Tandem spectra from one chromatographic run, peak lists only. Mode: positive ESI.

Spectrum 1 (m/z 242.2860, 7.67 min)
242.2843	1.000
85.0998	0.140

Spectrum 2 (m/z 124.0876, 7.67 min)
124.0900	1.000
106.0342	0.109

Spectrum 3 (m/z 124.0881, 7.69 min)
124.0887	1.000
102.9725	0.252

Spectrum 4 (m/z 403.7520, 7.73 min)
403.7538	0.325
401.3461	0.908
386.2574	0.288
384.3351	0.245
383.3304	0.607
334.2060	0.350
331.2123	1.000
329.2002	0.485
311.1965	0.656
283.2861	0.344
184.0738	0.258
175.1126	0.325
134.1089	0.251
123.0901	0.276

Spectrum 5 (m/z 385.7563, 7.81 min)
383.3607	0.163
339.1198	0.194
338.3471	0.214
332.2175	0.401
331.2204	1.000
329.1934	0.286
314.2145	0.163
313.2069	0.552
311.1892	0.917
190.9950	0.159
163.0182	0.286
127.1120	0.417
125.0041	0.182
109.1005	0.226

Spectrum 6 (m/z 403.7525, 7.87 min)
401.3408	0.268
395.2593	0.495
394.7598	0.642
385.7560	0.293
343.1961	0.207
329.2055	0.480
313.2043	0.359
312.1848	0.217
311.1917	0.439
293.1892	0.222
190.9638	0.227
175.1520	0.202
127.1109	0.611
109.1012	1.000

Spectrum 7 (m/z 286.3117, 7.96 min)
286.3111	1.000
284.2912	0.044
282.8968	0.078
279.9701	0.089
261.9034	0.081
251.9013	0.074
233.8988	0.059
217.1167	0.151
123.0083	0.096
109.1035	0.078
85.0991	0.081

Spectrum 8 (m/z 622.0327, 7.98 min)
622.0338	1.000
619.3600	0.146
618.9345	0.041
540.0088	0.126
413.9782	0.084
351.9573	0.045
341.2873	0.043
331.9455	0.047
288.9209	0.056
262.2577	0.041
248.9920	0.064
245.9319	0.056
244.9219	0.060
120.0869	0.043

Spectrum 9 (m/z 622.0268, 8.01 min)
622.0278	1.000
620.3574	0.130
619.3750	0.102
573.3649	0.114
558.0210	0.112
452.3257	0.066
413.9785	0.073
408.7717	0.061
393.9712	0.180
324.1425	0.061
289.9549	0.061
242.9331	0.100
207.0724	0.059
167.9920	0.078

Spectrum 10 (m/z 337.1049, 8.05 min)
337.1042	1.000
317.2953	0.087
299.2309	0.070
298.3082	0.077
294.2113	0.061
216.8481	0.058
149.1349	0.080
139.0672	0.109

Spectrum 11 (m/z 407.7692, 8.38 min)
406.1708	0.254
404.2822	0.246
395.2668	0.595
386.7678	0.389
386.2538	0.413
385.7599	0.746
349.2459	0.262
346.2314	0.262
331.2156	0.976
329.2068	0.325
313.1849	0.262
311.1916	1.000
311.1516	0.246
295.2115	0.325

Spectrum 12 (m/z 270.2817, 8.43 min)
270.3323	0.052
270.2831	1.000
270.2444	0.154

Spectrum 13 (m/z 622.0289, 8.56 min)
622.0265	1.000
620.4097	0.065
619.3583	0.159
617.4380	0.057
558.0081	0.065
455.9849	0.062
393.9732	0.057
313.2061	0.060
292.9446	0.054
286.0004	0.065
285.2856	0.054
271.8604	0.059
244.9153	0.060
189.0570	0.057

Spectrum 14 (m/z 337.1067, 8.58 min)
337.1095	1.000
334.3315	0.047
319.2666	0.084
298.3165	0.088
298.2819	0.051
294.8450	0.068
233.0911	0.152

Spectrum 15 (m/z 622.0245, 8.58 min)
622.0304	1.000
620.4279	0.075
620.3700	0.099
541.0254	0.043
540.0033	0.158
475.9795	0.046
291.9685	0.046
269.9419	0.062
255.1398	0.044
254.9237	0.046
204.9693	0.051
191.0032	0.039
140.0737	0.043
125.9945	0.048

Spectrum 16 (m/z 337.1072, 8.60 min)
337.1033	1.000
335.1348	0.055
319.2353	0.101
310.8406	0.121
308.9034	0.121
299.3096	0.111
298.3125	0.558
282.8372	0.106
254.2506	0.090
167.0401	0.085
165.0900	0.111

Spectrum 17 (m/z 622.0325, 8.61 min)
622.0337	1.000
620.3873	0.144
619.5088	0.061
619.3871	0.120
619.3315	0.068
540.0034	0.072
531.2213	0.057
477.9885	0.067
331.9541	0.079
287.9518	0.092
254.9422	0.052
246.9311	0.092
162.9646	0.052
120.0055	0.068

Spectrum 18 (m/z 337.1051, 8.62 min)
337.1073	1.000
335.2096	0.172
321.3250	0.067
308.8486	0.078
299.3064	0.082
298.3136	0.836
265.1791	0.146
257.8940	0.048
203.1089	0.052
189.1375	0.112

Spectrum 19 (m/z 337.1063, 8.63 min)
337.1043	0.640
335.2211	0.053
335.1933	0.096
299.3190	0.447
298.3113	1.000
292.2772	0.075
280.1205	0.043
240.1518	0.065
189.0041	0.106
183.0398	0.081

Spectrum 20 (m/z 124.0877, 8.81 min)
124.0884	1.000
80.0503	0.069

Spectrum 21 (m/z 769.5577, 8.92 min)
769.5592	0.269
767.5870	0.133
766.5658	0.200
631.5669	0.107
629.5413	0.103
628.5386	0.497
627.5349	1.000
548.5428	0.099
341.3014	0.193
330.2824	0.135
264.2725	0.106
203.1826	0.096
184.0762	0.754
138.0559	0.113

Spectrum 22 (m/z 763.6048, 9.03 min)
763.6066	0.048
761.5880	0.099
760.5853	0.271
759.5751	0.058
186.0795	0.025
185.0774	0.112
184.0751	1.000
125.0010	0.031

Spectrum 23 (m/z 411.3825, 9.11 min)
395.3287	0.150
393.3566	0.627
339.2235	0.227
282.2307	0.214
272.1555	0.227
246.8952	0.155
184.0721	0.345
169.0039	0.159
167.0030	0.200
155.0030	0.214
127.1139	0.255
121.1012	0.259
110.1070	0.223
109.1016	1.000

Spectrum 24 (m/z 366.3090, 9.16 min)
358.3051	0.093
357.8040	0.140
357.3027	0.302
339.0959	0.090
284.1940	0.070
265.2677	0.137
264.2705	1.000
264.2208	0.076
224.1688	0.110
204.0735	0.070
185.0816	0.166
184.0739	0.668
160.1246	0.084
86.0956	0.110

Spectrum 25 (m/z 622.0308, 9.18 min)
622.0292	1.000
620.3874	0.084
619.4869	0.063
619.3915	0.101
539.9979	0.056
524.3979	0.073
478.0103	0.048
333.9542	0.039
331.9515	0.045
307.2553	0.039
290.9345	0.098
245.9437	0.056
142.1147	0.052
107.0896	0.055

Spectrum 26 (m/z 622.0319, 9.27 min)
622.0257	1.000
620.3767	0.073
619.3675	0.265
540.0210	0.114
455.9791	0.063
415.9819	0.078
290.9241	0.067
265.9477	0.084
226.9754	0.065
195.0887	0.063
160.9657	0.059
157.0848	0.073
118.0866	0.063
83.0773	0.059

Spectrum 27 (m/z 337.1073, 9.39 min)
337.1062	1.000
335.2201	0.077
335.1524	0.080
275.8298	0.115
258.0646	0.038
111.1212	0.101

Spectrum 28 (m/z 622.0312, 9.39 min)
622.0291	1.000
620.4633	0.054
619.4017	0.054
619.3682	0.080
558.0242	0.108
491.0565	0.056
476.0041	0.061
393.9716	0.064
377.2667	0.054
371.9753	0.057
332.9432	0.064
288.9329	0.059
133.9776	0.059
113.0590	0.069

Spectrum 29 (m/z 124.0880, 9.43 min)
124.0891	1.000
80.0506	0.062

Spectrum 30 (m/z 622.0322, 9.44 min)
622.0261	1.000
620.3696	0.072
619.4192	0.055
619.3661	0.122
309.9486	0.080
292.9251	0.070
285.9564	0.067
274.9371	0.063
267.9444	0.072
246.9229	0.100
245.9403	0.137
243.9483	0.060
235.1674	0.060
125.9956	0.072

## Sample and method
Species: Mus musculus
Mass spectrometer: Bruker impact HD (Q-TOF)
Sample: material: fetal brain; time: embryonic day 17.5
Study: Maternal and fetal metabolites during MIA (mouse) Streptomycin/control E17.5
